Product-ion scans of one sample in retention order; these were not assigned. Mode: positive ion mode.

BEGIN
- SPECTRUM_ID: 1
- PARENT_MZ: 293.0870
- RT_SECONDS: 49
mass/charge	relative abundance
111.0192	11
120.0262	7
141.0295	10
147.0288	8
156.0357	28
171.0381	24
184.0487	9
193.0530	16
202.0594	100
203.0556	6
END

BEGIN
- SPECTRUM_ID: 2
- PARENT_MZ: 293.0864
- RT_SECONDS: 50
mass/charge	relative abundance
112.8960	11
120.0257	8
147.0345	11
150.0424	8
156.0347	10
163.0453	9
171.0415	17
184.0499	11
193.0534	20
202.0603	100
END

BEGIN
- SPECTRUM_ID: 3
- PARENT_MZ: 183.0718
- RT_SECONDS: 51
mass/charge	relative abundance
57.0323	12
61.0300	9
69.0332	100
73.0262	8
81.0342	9
83.0491	30
83.0752	7
85.0262	34
91.0561	10
111.0451	11
END

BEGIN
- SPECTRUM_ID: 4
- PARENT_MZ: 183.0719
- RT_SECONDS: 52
mass/charge	relative abundance
61.0289	11
69.0335	100
81.0694	11
83.0483	30
85.0282	24
87.0462	10
91.0564	12
99.0428	10
107.0537	7
111.0392	14
END

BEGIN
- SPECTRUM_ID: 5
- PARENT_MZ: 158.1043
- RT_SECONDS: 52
mass/charge	relative abundance
70.0643	25
98.0597	4
98.0962	100
99.0992	12
129.0714	3
END

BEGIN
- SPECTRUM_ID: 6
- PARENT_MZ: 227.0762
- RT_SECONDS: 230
mass/charge	relative abundance
77.0396	27
79.0537	10
81.0693	10
91.0556	26
93.0699	36
103.0513	11
121.0659	100
122.0672	8
131.0468	11
149.0576	41
END

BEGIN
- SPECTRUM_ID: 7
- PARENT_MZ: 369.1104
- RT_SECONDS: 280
mass/charge	relative abundance
145.0294	14
149.0589	3
177.0549	100
178.0738	10
229.1595	2
END

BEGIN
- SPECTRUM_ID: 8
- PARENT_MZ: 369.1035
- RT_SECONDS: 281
mass/charge	relative abundance
117.0326	2
145.0283	20
162.0327	2
177.0549	100
178.0611	14
195.0629	2
END

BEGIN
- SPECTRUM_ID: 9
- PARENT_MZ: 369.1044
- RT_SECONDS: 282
mass/charge	relative abundance
117.0346	3
145.0294	16
149.0606	2
177.0548	100
178.0605	14
END

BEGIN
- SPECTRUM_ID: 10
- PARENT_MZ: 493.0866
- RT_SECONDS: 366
mass/charge	relative abundance
316.0360	5
317.0629	100
317.1883	6
318.0605	15
319.0726	10
333.0637	16
END

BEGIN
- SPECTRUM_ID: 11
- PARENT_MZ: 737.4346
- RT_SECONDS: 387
mass/charge	relative abundance
127.1163	5
175.0881	8
177.0894	4
193.0887	5
315.1979	22
333.2051	100
334.2177	23
335.2045	5
351.2110	14
352.2310	5
END

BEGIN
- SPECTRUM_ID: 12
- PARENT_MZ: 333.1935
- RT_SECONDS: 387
mass/charge	relative abundance
71.0465	22
129.0684	21
157.0626	100
175.0768	21
187.0769	55
201.0918	24
211.1110	29
223.1140	37
229.1233	52
297.1859	27
END

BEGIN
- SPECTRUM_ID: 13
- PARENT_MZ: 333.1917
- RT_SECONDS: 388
mass/charge	relative abundance
71.0501	27
129.0665	26
157.0648	100
171.0842	42
175.0776	24
187.0738	66
209.0970	30
211.1123	43
223.1139	36
229.1201	51
END

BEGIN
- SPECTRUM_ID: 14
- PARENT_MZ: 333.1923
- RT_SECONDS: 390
mass/charge	relative abundance
71.0483	30
109.1012	30
157.0659	100
171.0801	30
187.0751	62
201.0904	33
211.1128	33
223.1111	52
229.1214	70
297.1823	37
END

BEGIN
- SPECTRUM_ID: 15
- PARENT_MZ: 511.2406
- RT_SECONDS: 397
mass/charge	relative abundance
85.0278	18
175.0755	25
229.1231	100
230.1267	15
295.1675	20
313.1806	43
314.1851	16
331.1941	66
332.1886	21
349.1997	24
END

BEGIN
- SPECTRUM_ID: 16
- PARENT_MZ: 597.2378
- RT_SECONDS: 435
mass/charge	relative abundance
85.0278	14
145.0498	27
175.0764	27
229.1205	54
295.1663	16
313.1785	41
314.1773	14
331.1904	100
332.1923	28
349.2086	23
END

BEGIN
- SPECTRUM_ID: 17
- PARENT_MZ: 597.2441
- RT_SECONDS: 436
mass/charge	relative abundance
85.0266	13
127.0389	30
145.0492	22
159.0289	12
175.0727	21
229.1218	45
313.1790	65
331.1934	100
332.1927	20
349.2037	29
END

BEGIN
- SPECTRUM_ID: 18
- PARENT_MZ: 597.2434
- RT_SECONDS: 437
mass/charge	relative abundance
109.0284	16
127.0405	20
145.0500	15
229.1213	52
295.1686	14
313.1845	46
314.1854	12
331.1928	100
332.1910	20
349.2070	18
END

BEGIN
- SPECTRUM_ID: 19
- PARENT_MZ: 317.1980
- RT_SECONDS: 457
mass/charge	relative abundance
71.0472	19
109.1006	14
127.1117	21
137.0627	10
151.0735	10
159.0803	33
173.0985	7
177.0914	100
178.0965	20
231.1416	8
END

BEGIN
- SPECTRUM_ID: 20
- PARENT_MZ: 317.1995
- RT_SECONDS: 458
mass/charge	relative abundance
71.0489	11
99.0795	7
109.1008	12
127.1111	14
131.0851	9
159.0787	21
177.0904	100
178.0906	13
231.1405	9
243.1409	7
END

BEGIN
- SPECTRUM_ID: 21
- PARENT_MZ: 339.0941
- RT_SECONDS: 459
mass/charge	relative abundance
69.0334	5
81.0461	6
97.0329	9
117.0496	6
145.0294	29
149.0554	5
177.0538	100
178.0707	10
195.0692	5
END

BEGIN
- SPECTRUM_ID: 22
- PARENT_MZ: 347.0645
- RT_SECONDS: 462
mass/charge	relative abundance
213.0977	15
255.1066	20
286.0469	60
303.0407	26
304.2369	16
330.0170	18
331.0453	100
331.1357	16
332.0511	71
333.0433	44
END

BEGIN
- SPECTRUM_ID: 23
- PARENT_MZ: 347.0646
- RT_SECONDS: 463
mass/charge	relative abundance
157.0594	9
273.1441	10
286.0506	27
302.0275	8
303.0568	10
317.0861	17
319.0573	9
331.0418	100
332.0516	54
333.0660	9
END

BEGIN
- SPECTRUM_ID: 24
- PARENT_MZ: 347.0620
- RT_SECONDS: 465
mass/charge	relative abundance
188.0513	12
286.0465	40
287.0512	9
302.0395	9
303.0488	10
317.0456	10
318.0356	15
331.0449	100
332.0583	66
333.0610	16
END

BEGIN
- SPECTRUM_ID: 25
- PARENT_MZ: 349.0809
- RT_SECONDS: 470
mass/charge	relative abundance
127.1092	6
157.0644	8
175.0715	7
198.0186	13
203.0617	6
213.0400	100
214.0468	7
215.1066	9
229.1256	10
347.0713	19
END

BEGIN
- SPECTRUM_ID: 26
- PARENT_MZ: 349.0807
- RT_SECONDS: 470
mass/charge	relative abundance
163.0393	10
175.0739	4
177.0947	4
198.0154	31
211.1125	4
213.0389	100
214.0449	8
229.1257	6
332.0507	6
347.0788	9
END

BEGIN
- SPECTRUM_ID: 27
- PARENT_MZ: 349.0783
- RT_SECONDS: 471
mass/charge	relative abundance
137.0614	5
163.0393	6
175.0813	3
182.9955	3
198.0144	18
199.0160	3
213.0392	100
214.0436	11
229.1214	8
347.0830	8
END

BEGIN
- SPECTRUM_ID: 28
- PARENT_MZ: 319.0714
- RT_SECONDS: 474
mass/charge	relative abundance
123.0462	10
145.0318	6
163.0402	20
168.0091	13
168.0255	16
183.0294	100
205.0715	6
212.1409	6
243.1766	5
317.0806	6
END

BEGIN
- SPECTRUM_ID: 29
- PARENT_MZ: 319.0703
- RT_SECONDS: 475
mass/charge	relative abundance
117.0418	4
154.0208	5
163.0387	27
168.0053	20
169.0070	4
183.0284	100
184.0315	8
317.0695	4
319.0737	6
END

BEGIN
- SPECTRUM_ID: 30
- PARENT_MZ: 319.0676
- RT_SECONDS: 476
mass/charge	relative abundance
135.0467	4
139.0474	3
163.0381	30
168.0055	26
169.0115	6
173.0964	5
183.0289	100
184.0422	4
194.0839	3
302.0614	3
END

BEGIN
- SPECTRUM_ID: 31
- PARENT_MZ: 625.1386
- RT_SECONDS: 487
mass/charge	relative abundance
108.9573	4
177.0562	37
287.0535	100
288.0596	15
289.0643	5
339.1075	10
339.1525	6
END

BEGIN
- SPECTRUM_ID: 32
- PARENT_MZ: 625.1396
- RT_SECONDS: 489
mass/charge	relative abundance
167.0778	3
177.0543	52
178.0616	5
179.0593	4
195.0637	3
287.0552	100
288.0621	23
289.0661	4
339.1092	15
377.1284	6
END

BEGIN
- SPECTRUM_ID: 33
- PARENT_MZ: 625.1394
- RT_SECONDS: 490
mass/charge	relative abundance
145.0263	4
145.0540	3
177.0547	61
178.0555	10
279.0619	4
287.0556	100
288.0627	23
289.0565	4
339.1101	10
377.1328	5
END

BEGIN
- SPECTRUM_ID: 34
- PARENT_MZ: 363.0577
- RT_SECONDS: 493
mass/charge	relative abundance
217.1121	7
305.0280	25
318.0256	6
330.0316	34
330.0784	12
331.0369	11
333.0259	100
334.0403	22
348.0502	92
349.0504	23
END

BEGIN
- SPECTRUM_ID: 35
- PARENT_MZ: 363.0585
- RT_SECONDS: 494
mass/charge	relative abundance
137.0209	5
235.0907	5
305.0291	32
330.0396	15
331.0379	6
333.0261	100
334.0179	15
347.0188	4
348.0478	61
349.0463	13
END

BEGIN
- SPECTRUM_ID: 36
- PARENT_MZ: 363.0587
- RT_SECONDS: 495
mass/charge	relative abundance
305.0277	15
319.0439	4
330.0401	21
331.0359	5
333.0236	100
334.0313	13
335.0329	3
348.0461	69
349.0496	11
350.0472	4
END

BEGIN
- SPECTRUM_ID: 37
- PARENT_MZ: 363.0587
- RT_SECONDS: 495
mass/charge	relative abundance
305.0318	25
306.0348	3
330.0391	21
331.0357	4
333.0254	100
334.0294	9
335.0359	5
348.0499	67
349.0550	12
350.0459	3
END

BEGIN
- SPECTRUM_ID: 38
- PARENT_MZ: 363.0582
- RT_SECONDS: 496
mass/charge	relative abundance
137.0251	3
305.0307	21
306.0243	2
319.0432	3
330.0377	23
331.0360	3
333.0262	100
334.0260	13
348.0484	72
349.0520	16
END

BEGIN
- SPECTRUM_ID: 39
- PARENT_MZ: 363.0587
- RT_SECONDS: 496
mass/charge	relative abundance
302.0380	3
305.0309	17
306.0334	3
330.0388	28
331.0423	5
333.0260	100
334.0361	12
335.0325	3
348.0478	79
349.0599	11
END

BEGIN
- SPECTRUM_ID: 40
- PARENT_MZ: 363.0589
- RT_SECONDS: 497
mass/charge	relative abundance
305.0299	20
306.0392	3
330.0388	23
331.0414	7
333.0267	100
334.0255	18
348.0515	69
348.1915	3
349.0532	11
350.0578	3
END

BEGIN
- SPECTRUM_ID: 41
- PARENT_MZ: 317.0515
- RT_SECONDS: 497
mass/charge	relative abundance
168.0038	6
302.0395	100
303.0441	28
304.0471	5
END

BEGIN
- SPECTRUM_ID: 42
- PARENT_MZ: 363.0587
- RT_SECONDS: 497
mass/charge	relative abundance
83.0492	3
305.0316	18
306.0331	6
330.0392	24
333.0260	100
334.0276	11
335.0275	4
348.0471	63
349.0504	14
350.1047	3
END

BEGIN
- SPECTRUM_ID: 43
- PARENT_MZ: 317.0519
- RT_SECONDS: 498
mass/charge	relative abundance
163.0708	3
168.0028	4
171.8210	2
186.0950	2
191.1097	3
201.0883	2
302.0421	100
303.0489	17
304.0407	4
315.1844	2
END

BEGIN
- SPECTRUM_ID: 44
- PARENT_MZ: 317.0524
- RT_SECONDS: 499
mass/charge	relative abundance
168.0074	4
169.0116	2
302.0435	100
303.0434	17
END

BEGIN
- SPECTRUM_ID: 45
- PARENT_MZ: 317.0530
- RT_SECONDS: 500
mass/charge	relative abundance
168.0058	6
302.0421	100
303.0496	16
304.0492	2
END

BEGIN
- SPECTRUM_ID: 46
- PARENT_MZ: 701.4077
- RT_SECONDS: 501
mass/charge	relative abundance
177.0628	9
178.0598	7
193.0864	34
285.1884	10
297.1855	35
298.1888	10
315.1937	100
316.1964	30
333.2043	58
334.2188	20
END

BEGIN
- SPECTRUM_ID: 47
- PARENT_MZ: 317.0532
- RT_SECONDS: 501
mass/charge	relative abundance
168.0027	2
241.1204	3
302.0442	100
303.0462	15
END

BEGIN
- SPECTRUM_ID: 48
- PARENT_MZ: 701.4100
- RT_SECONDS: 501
mass/charge	relative abundance
177.0527	11
193.0846	27
241.1249	10
259.1343	12
277.1384	8
297.1903	33
315.1949	100
316.1991	19
333.2072	62
334.2059	8
END

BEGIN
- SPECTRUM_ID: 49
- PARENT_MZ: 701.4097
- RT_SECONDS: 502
mass/charge	relative abundance
177.0818	11
193.0863	26
259.1359	10
279.1788	9
297.1832	22
315.1957	100
316.1999	27
317.2038	8
333.2042	57
334.2124	11
END

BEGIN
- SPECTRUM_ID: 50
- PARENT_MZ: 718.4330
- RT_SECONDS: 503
mass/charge	relative abundance
193.0853	9
277.1442	6
297.2331	5
315.1993	42
315.2762	7
316.2036	7
333.2055	100
334.2085	16
349.1895	7
368.2387	17
END

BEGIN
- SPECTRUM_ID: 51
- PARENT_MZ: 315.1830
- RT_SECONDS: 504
mass/charge	relative abundance
81.0713	8
171.0816	10
177.0845	12
189.0905	9
203.1064	11
223.1099	8
231.1362	12
241.1271	14
302.0417	100
303.0444	15
END

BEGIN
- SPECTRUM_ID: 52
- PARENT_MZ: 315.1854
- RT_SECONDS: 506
mass/charge	relative abundance
81.0682	16
109.1039	16
137.0655	26
157.0624	15
177.0884	24
189.0934	14
203.1058	21
223.1066	21
241.1253	20
302.0454	100
END

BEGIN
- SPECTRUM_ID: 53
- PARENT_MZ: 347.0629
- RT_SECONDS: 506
mass/charge	relative abundance
109.1031	5
125.1000	5
157.0645	5
191.1088	5
198.0214	7
314.0490	4
317.0251	5
332.0513	100
333.0565	22
334.0493	5
END

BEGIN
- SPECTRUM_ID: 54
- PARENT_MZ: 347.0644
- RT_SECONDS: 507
mass/charge	relative abundance
83.0500	5
99.0788	4
121.1215	4
175.0818	4
209.0901	5
265.1972	4
317.0268	7
329.0836	4
332.0551	100
333.0571	29
END

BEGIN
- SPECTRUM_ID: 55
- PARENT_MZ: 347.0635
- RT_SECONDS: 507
mass/charge	relative abundance
83.0496	7
175.0619	3
213.0374	3
231.1400	4
293.1464	4
311.7261	3
317.0278	3
332.0530	100
333.0567	21
333.2570	3
END

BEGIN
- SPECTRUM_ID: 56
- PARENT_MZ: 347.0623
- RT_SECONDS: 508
mass/charge	relative abundance
83.0516	4
109.0997	4
168.0070	8
211.0381	5
239.1097	4
255.0783	3
301.0644	3
317.0271	5
332.0525	100
333.0566	18
END

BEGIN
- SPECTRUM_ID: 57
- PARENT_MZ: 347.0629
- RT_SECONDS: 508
mass/charge	relative abundance
83.0466	9
151.0798	5
168.0109	5
175.0714	6
205.0851	6
227.1121	6
317.0197	5
332.0542	100
333.0684	17
334.0564	6
END

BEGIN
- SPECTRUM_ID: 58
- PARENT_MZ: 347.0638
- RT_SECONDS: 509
mass/charge	relative abundance
93.0686	4
187.1134	4
215.1068	4
243.0928	5
257.1134	4
281.1685	4
314.0327	4
332.0523	100
333.0571	18
334.1046	5
END

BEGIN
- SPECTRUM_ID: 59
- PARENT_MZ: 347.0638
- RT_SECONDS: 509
mass/charge	relative abundance
83.0530	5
89.0664	6
109.0995	4
211.1152	6
245.1166	5
269.1183	5
298.0884	4
317.0287	4
332.0543	100
333.0549	17
END

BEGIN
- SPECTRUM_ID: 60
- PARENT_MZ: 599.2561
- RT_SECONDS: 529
mass/charge	relative abundance
177.0899	43
191.1068	12
229.1263	13
231.1380	12
297.1800	20
315.1985	46
316.2164	13
333.2061	100
334.2097	15
351.2213	18
END

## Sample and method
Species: Eremophila duttonii
Mass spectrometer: micrOTOF-Q II
Phylogenetic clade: h
Setting: eremean
Material: leaf extract
Study: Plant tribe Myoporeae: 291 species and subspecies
